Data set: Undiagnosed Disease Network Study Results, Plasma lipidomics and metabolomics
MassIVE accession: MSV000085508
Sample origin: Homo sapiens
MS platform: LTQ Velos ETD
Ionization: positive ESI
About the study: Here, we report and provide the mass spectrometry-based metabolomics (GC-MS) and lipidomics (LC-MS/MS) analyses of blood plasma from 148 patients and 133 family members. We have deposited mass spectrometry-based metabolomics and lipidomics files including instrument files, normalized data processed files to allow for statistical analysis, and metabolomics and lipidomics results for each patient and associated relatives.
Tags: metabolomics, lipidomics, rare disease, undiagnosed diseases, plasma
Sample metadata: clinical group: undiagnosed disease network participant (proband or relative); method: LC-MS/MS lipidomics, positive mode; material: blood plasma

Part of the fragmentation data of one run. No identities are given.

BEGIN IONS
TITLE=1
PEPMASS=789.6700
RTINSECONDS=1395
184.096 100
185.088 22
186.115 5
770.710 11
771.744 11
END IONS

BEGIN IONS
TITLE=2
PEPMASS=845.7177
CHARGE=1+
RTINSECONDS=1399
104.107 12
105.110 5
120.060 6
124.998 7
137.892 5
184.073 100
185.077 7
268.131 19
283.865 6
374.111 6
409.666 5
489.880 6
507.320 5
608.304 6
693.921 5
725.723 6
801.438 6
801.871 5
END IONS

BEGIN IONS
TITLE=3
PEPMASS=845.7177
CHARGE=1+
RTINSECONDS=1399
184.020 95
268.091 100
423.305 27
460.418 25
461.323 13
465.147 29
660.643 15
683.859 16
761.566 79
786.767 14
787.698 87
788.395 15
789.263 50
794.454 16
815.674 38
816.776 13
827.884 48
836.667 35
END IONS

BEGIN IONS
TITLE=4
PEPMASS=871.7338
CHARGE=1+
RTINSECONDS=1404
184.171 7
268.241 11
573.607 6
606.333 8
667.624 5
687.681 4
688.688 21
753.774 6
786.972 11
787.699 5
800.625 14
811.612 7
812.680 80
813.744 100
826.097 5
853.822 22
854.982 5
871.725 71
END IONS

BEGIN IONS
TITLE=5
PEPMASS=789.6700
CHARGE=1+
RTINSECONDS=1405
184.017 100
185.010 25
185.978 7
770.693 5
771.664 14
END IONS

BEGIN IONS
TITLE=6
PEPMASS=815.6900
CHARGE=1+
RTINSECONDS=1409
184.050 100
185.090 27
186.062 9
797.725 29
END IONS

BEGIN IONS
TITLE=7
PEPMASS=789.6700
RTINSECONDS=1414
184.036 100
185.000 19
186.004 5
665.598 3
770.769 6
771.680 15
END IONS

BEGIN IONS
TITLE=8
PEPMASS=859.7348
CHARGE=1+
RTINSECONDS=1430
138.137 4
149.080 4
184.073 100
385.274 12
386.277 14
474.366 7
511.874 6
541.067 4
640.550 5
651.365 5
670.193 5
686.388 4
718.889 5
848.921 6
END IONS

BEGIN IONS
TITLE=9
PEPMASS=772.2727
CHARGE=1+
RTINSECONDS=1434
147.065 7
149.045 48
167.055 8
184.073 11
207.032 11
209.011 4
221.084 100
225.043 68
227.023 3
239.095 38
281.051 35
285.009 3
295.103 24
299.061 33
313.113 3
355.070 12
359.028 2
369.122 11
END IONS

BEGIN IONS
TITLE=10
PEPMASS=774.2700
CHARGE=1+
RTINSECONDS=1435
149.045 57
167.055 10
184.073 100
207.033 10
221.084 92
222.085 24
223.081 21
225.043 63
226.043 16
227.039 16
239.095 38
241.092 9
281.051 27
282.051 12
283.048 12
295.103 18
299.061 25
300.062 10
END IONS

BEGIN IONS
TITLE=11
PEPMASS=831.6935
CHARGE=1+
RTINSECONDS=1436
184.028 100
185.060 3
668.711 6
669.662 31
788.561 3
813.689 31
END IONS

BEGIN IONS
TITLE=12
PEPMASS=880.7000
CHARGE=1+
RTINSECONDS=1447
184.019 100
185.009 22
186.084 7
697.634 4
820.670 9
821.704 12
822.814 3
END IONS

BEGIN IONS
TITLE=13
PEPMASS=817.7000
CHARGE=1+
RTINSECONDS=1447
184.017 100
184.985 29
186.008 9
671.646 13
692.622 6
693.602 36
799.643 31
END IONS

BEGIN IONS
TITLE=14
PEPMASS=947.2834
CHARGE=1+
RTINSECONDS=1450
708.325 9
795.783 7
837.739 13
850.887 24
851.911 15
862.024 8
862.849 9
864.666 100
865.731 38
878.703 17
879.739 8
886.611 8
887.586 16
888.682 24
889.757 10
910.768 7
928.795 30
929.862 15
END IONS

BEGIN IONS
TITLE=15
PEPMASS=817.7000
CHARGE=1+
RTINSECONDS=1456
184.058 100
185.049 31
186.035 10
799.707 32
END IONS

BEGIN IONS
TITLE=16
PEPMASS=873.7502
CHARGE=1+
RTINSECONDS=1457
184.080 21
253.182 5
268.101 12
325.934 8
594.453 5
595.248 10
629.470 5
635.386 7
683.746 12
691.663 12
788.764 7
789.704 24
814.542 15
815.637 100
845.227 5
845.854 6
855.724 17
857.797 8
END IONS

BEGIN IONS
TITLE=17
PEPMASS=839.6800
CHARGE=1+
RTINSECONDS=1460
146.982 13
616.631 2
634.639 2
654.615 11
655.618 41
656.622 100
779.611 14
780.614 49
839.689 4
END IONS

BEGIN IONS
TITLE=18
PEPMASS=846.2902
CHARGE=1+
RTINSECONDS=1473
147.066 7
149.045 51
167.055 8
184.073 69
185.077 6
207.032 12
209.012 4
221.084 100
225.043 79
227.020 2
239.095 39
281.051 33
285.009 3
295.103 20
299.061 35
313.114 3
355.069 11
369.121 7
END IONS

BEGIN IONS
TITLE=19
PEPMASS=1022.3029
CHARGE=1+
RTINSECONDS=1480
741.685 55
783.607 57
824.736 92
865.768 64
870.522 49
925.340 59
927.673 49
936.030 53
937.560 46
939.959 47
946.966 47
955.802 63
962.901 62
963.754 55
965.655 64
979.688 100
982.242 55
1005.428 52
END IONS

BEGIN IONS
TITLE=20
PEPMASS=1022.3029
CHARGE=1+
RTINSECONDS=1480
574.479 34
627.424 16
634.685 12
664.502 15
724.612 14
767.892 13
825.788 16
839.868 27
841.715 14
852.782 25
853.776 19
937.580 100
940.636 14
946.648 13
964.013 13
985.951 30
1003.760 28
1004.706 12
END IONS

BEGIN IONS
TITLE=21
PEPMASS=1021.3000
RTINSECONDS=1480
372.235 6
684.641 7
824.389 7
833.685 10
838.921 17
839.687 24
851.775 63
852.824 12
853.698 8
861.711 11
903.687 7
936.613 100
945.697 9
961.734 24
978.659 8
986.098 12
1002.850 15
1003.897 29
END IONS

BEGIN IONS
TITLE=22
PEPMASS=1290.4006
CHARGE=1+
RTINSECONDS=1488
544.183 36
854.843 42
887.808 45
923.935 73
1000.932 37
1012.003 39
1023.734 44
1124.025 46
1193.243 79
1206.801 100
1209.186 63
1212.889 44
1229.971 61
1232.269 59
1233.043 79
1244.304 40
1247.616 47
1273.085 44
END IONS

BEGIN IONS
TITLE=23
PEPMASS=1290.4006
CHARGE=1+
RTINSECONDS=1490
663.604 28
828.818 26
838.870 25
1095.927 50
1172.943 25
1181.357 30
1182.296 34
1202.911 53
1204.389 28
1205.759 32
1208.024 38
1229.872 74
1230.990 47
1232.637 100
1240.305 33
1244.645 33
1271.991 56
1273.073 63
END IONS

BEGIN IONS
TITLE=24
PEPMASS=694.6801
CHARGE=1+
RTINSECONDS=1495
308.111 3
309.283 5
311.218 2
438.305 5
509.593 3
570.413 4
602.045 4
609.064 2
610.282 3
618.582 71
636.629 100
637.737 4
658.819 5
659.773 4
675.322 2
676.758 64
677.460 9
694.690 29
END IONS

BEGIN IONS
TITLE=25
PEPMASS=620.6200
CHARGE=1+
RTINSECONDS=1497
250.208 16
251.213 15
252.287 5
253.308 2
264.249 57
265.218 60
266.209 19
282.246 7
283.229 7
284.262 2
354.324 5
355.339 6
589.632 15
590.623 14
600.780 4
601.660 100
602.603 99
620.625 6
END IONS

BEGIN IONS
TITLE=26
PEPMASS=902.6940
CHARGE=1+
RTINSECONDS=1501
146.982 39
184.073 8
697.648 21
719.630 72
843.622 100
902.691 8
END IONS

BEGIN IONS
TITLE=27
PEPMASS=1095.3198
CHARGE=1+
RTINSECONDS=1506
402.203 45
466.454 27
703.508 34
785.644 78
786.619 100
787.693 52
788.618 34
789.400 28
814.701 59
815.788 46
999.447 29
1011.625 82
1013.956 33
1014.770 38
1028.768 40
1037.787 59
1078.208 63
1078.922 27
END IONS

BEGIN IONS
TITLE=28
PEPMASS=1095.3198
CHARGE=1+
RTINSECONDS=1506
402.294 24
430.331 19
465.520 21
687.627 7
703.551 11
731.593 8
750.621 15
757.641 7
785.542 64
786.681 42
787.699 14
788.692 13
813.627 100
814.741 40
1010.635 8
1035.751 26
1036.880 10
1077.406 11
END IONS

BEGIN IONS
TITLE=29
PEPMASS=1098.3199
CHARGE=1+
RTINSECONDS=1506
431.415 28
782.724 28
784.130 37
902.687 36
934.543 29
966.338 38
995.749 30
1000.711 44
1012.782 67
1020.700 31
1038.058 28
1039.362 100
1040.906 29
1068.420 37
1073.794 29
1077.931 76
1080.172 48
1080.926 27
END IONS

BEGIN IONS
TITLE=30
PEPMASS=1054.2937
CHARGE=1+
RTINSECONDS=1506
149.045 67
221.084 88
225.043 63
239.094 34
281.050 69
282.052 20
285.009 40
286.009 18
299.061 61
300.062 26
341.018 37
342.018 19
355.069 100
356.069 39
359.028 49
360.029 18
415.038 19
416.035 16
END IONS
